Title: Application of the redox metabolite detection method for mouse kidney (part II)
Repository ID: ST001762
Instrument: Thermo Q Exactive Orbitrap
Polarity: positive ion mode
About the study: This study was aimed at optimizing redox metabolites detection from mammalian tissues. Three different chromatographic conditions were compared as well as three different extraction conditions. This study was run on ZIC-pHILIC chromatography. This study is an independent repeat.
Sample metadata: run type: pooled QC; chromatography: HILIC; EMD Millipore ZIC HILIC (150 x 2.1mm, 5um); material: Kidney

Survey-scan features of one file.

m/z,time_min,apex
296.063,5.34,8.5e4
225.146,5.34,6.6e4
244.111,5.34,6.6e4
232.169,5.34,5.8e4
376.060,5.34,5.6e4
307.151,5.34,5.6e4
155.154,5.34,4.2e4
185.153,5.34,3.6e4
200.128,5.37,1.4e5
137.041,5.39,3.5e5
121.028,5.39,1.6e5
337.004,5.39,5.0e4
464.145,5.39,4.2e4
397.159,5.39,3.8e4
188.129,5.39,3.6e4
99.055,5.39,3.4e4
173.092,5.44,2.5e5
217.191,5.44,9.9e4
335.006,5.44,9.9e4
178.086,5.44,8.6e4
187.144,5.44,4.3e4
401.251,5.47,4.2e5
340.082,5.47,8.9e4
328.175,5.47,4.8e4
362.064,5.47,4.2e4
229.235,5.47,3.9e4
353.107,5.49,1.8e5
144.095,5.49,8.9e4
293.065,5.49,4.9e4
635.022,5.49,4.5e4
120.102,5.49,4.4e4
256.097,5.52,9.9e4
129.066,5.52,8.9e4
117.139,5.52,5.9e4
111.055,5.52,5.6e4
132.107,5.52,5.5e4
269.124,5.52,4.4e4
300.201,5.52,3.8e4
144.108,5.54,1.1e5
140.013,5.54,5.2e4
